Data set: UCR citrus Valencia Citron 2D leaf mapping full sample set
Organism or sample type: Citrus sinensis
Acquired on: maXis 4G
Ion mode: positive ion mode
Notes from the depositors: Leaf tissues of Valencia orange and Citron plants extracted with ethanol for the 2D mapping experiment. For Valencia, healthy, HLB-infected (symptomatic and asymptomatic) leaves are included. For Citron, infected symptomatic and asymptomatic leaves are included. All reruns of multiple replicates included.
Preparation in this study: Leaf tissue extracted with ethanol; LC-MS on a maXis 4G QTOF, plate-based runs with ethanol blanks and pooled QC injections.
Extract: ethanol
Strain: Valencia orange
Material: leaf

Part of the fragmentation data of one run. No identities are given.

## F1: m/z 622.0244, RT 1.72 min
(130.049 9), (149.066 10), (179.015 13), (223.936 12), (232.943 11), (245.931 21), (254.915 10), (265.988 9), (311.935 9), (312.951 12), (331.952 18), (335.001 9), (464.986 12), (474.984 9), (527.926 10), (558.012 11), (567.996 9), (622.025 100)

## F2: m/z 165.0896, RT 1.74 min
(110.957 6), (125.092 6), (125.984 12), (131.105 4), (134.064 9), (137.079 9), (143.000 17), (149.119 11), (165.090 100)

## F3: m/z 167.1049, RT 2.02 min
(82.026 3), (84.962 12), (109.056 4), (122.979 3), (135.941 8), (143.997 4), (150.954 6), (162.002 5), (167.106 100)

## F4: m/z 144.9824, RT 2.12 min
(80.940 5), (84.954 4), (121.968 100), (122.019 6), (123.024 4), (127.109 5), (131.961 24), (144.984 60)

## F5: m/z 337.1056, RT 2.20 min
(97.032 8), (99.041 9), (127.042 15), (145.071 7), (167.060 9), (189.122 12), (231.042 11), (234.987 10), (264.050 8), (268.072 9), (272.045 12), (277.925 10), (299.922 8), (300.983 9), (317.065 8), (326.924 10), (327.061 10), (337.108 100)

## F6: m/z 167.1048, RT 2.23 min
(84.959 18), (102.970 9), (106.115 5), (109.062 6), (131.959 8), (143.995 7), (150.942 6), (165.000 9), (167.106 100)

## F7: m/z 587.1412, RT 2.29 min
(182.966 16), (228.062 11), (262.982 11), (294.055 11), (303.008 13), (313.072 11), (313.096 14), (324.983 10), (325.964 13), (327.041 10), (361.007 10), (373.065 11), (383.265 10), (383.986 10), (419.135 14), (437.093 15), (458.073 11), (587.141 100)

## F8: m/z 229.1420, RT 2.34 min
(97.990 17), (144.920 9), (187.315 5), (204.636 16), (229.145 100)

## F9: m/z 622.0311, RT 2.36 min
(125.993 16), (191.957 9), (222.968 12), (248.984 9), (267.959 12), (269.933 10), (353.114 9), (379.073 14), (393.219 12), (413.984 12), (453.965 10), (474.736 14), (487.923 14), (520.010 10), (539.998 12), (542.078 10), (603.061 10), (622.035 100)

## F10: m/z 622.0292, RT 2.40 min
(138.058 11), (229.927 10), (242.931 8), (244.011 12), (292.919 10), (301.065 8), (311.955 12), (313.076 9), (331.951 9), (375.938 11), (413.974 8), (415.969 11), (428.121 12), (432.955 8), (468.091 7), (468.982 11), (539.974 9), (622.028 100)

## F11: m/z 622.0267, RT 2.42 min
(207.103 10), (229.920 9), (247.939 9), (248.924 11), (267.938 8), (275.929 10), (325.071 9), (328.933 9), (331.954 10), (393.974 13), (445.068 9), (477.967 10), (503.005 9), (521.013 8), (538.079 10), (540.008 12), (548.132 13), (622.026 100)

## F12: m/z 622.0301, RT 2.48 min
(153.053 9), (225.938 10), (229.925 10), (288.006 10), (291.942 11), (337.120 11), (341.039 13), (348.966 9), (393.965 11), (393.980 14), (413.969 8), (434.504 7), (493.987 9), (507.911 7), (519.956 8), (521.859 8), (558.011 10), (622.023 100)

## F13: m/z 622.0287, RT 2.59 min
(103.042 5), (177.052 10), (177.104 9), (191.092 6), (247.933 11), (274.923 6), (336.954 12), (348.955 7), (348.981 7), (374.023 5), (414.936 6), (456.023 10), (498.131 7), (539.952 6), (557.059 7), (558.004 8), (583.118 6), (622.031 100)

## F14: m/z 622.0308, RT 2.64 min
(215.086 9), (217.915 8), (256.949 10), (259.967 8), (267.927 11), (293.088 9), (318.138 8), (323.127 11), (331.951 10), (381.091 8), (469.451 13), (470.844 14), (477.985 12), (540.035 8), (544.902 8), (551.633 11), (610.691 14), (622.023 100)

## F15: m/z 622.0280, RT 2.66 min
(85.025 7), (129.052 7), (138.095 9), (219.171 8), (257.045 10), (268.986 7), (273.018 13), (285.045 11), (302.034 7), (317.067 100), (318.057 15), (333.941 9), (385.028 9), (399.400 7), (413.914 7), (433.056 9), (475.997 11), (622.025 59)

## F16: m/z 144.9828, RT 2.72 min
(84.958 4), (121.966 100), (122.966 5), (131.962 40), (144.981 63)

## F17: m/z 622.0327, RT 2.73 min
(185.966 6), (201.113 8), (232.925 6), (243.937 13), (253.138 9), (263.064 7), (266.948 9), (269.973 7), (310.007 9), (319.023 6), (329.952 6), (351.958 6), (412.077 9), (490.131 10), (561.103 7), (601.269 8), (608.219 9), (622.029 100)

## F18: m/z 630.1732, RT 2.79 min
(85.028 7), (129.053 20), (153.018 26), (177.056 11), (251.023 7), (303.032 7), (303.087 96), (304.098 21), (331.070 9), (341.032 19), (359.043 10), (377.058 14), (395.081 8), (449.141 9), (465.137 13), (476.117 100), (477.117 11), (630.169 60)

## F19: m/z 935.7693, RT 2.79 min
(153.017 21), (233.011 12), (301.072 30), (303.088 100), (304.090 13), (341.038 20), (359.038 18), (377.052 13), (431.148 10), (463.133 10), (466.145 12), (503.080 12), (630.173 40), (630.667 12), (649.143 11), (667.154 42), (668.161 22), (685.164 19)

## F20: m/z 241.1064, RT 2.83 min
(200.971 9), (220.944 7), (230.045 11), (241.108 100)

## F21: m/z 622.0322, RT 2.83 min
(105.069 8), (168.001 10), (204.954 7), (250.921 12), (287.955 7), (312.018 10), (329.965 14), (356.415 9), (370.949 11), (373.968 8), (413.978 15), (441.201 8), (472.008 12), (485.886 8), (538.919 9), (539.979 13), (620.336 8), (622.027 100)

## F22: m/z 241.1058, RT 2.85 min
(106.039 5), (131.028 7), (140.998 8), (143.011 6), (147.051 6), (148.983 6), (149.063 10), (174.964 6), (177.054 5), (181.083 7), (192.993 7), (201.015 6), (204.941 6), (217.038 5), (217.110 7), (226.896 5), (229.959 6), (241.107 100)

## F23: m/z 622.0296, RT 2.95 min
(111.046 9), (177.058 21), (201.055 8), (215.142 9), (221.134 9), (245.937 8), (252.947 10), (285.962 10), (317.078 11), (368.940 8), (379.235 8), (398.893 8), (462.147 9), (468.008 10), (477.995 10), (533.604 10), (606.402 8), (622.025 100)

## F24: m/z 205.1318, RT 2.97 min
(121.965 2), (123.967 2), (131.004 5), (131.971 4), (160.978 2), (177.060 2), (178.098 4), (178.121 12), (178.974 3), (188.117 4), (189.099 2), (205.133 100)

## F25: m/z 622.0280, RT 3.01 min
(207.951 6), (223.063 6), (229.935 8), (289.081 9), (289.949 8), (303.243 11), (309.949 6), (317.068 41), (350.038 8), (351.099 10), (457.994 7), (475.994 12), (514.478 9), (540.013 12), (558.014 10), (572.112 7), (575.037 7), (622.028 100)

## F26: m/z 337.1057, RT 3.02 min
(81.072 6), (151.077 6), (164.982 5), (177.053 5), (180.897 6), (183.102 7), (207.069 9), (210.119 9), (219.090 5), (228.975 11), (233.045 8), (242.983 6), (274.855 5), (275.015 6), (277.091 6), (295.932 5), (331.225 5), (337.109 100)

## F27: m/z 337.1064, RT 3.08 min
(145.029 6), (151.060 7), (163.034 5), (221.875 12), (250.964 7), (257.982 8), (278.929 14), (318.116 14), (327.151 16), (337.106 100)

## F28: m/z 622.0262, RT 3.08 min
(187.972 7), (204.936 8), (227.923 9), (311.951 10), (325.163 7), (329.953 10), (342.264 9), (350.953 9), (351.966 10), (354.140 8), (362.349 11), (377.156 7), (477.979 11), (515.207 7), (529.104 8), (540.006 7), (542.869 7), (622.029 100)

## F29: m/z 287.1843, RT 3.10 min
(107.088 4), (111.079 3), (151.074 3), (177.056 11), (207.062 4), (208.071 3), (211.026 3), (217.037 4), (223.005 3), (225.938 6), (237.086 4), (239.130 3), (250.128 3), (261.037 4), (271.101 5), (273.187 4), (277.062 4), (287.183 100)

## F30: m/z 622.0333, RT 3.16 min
(125.992 19), (153.016 19), (156.008 9), (179.037 11), (184.965 12), (189.168 11), (191.064 9), (227.919 9), (242.956 14), (251.110 14), (263.956 9), (287.940 10), (310.956 11), (395.972 9), (457.981 11), (540.003 11), (547.001 9), (622.030 100)
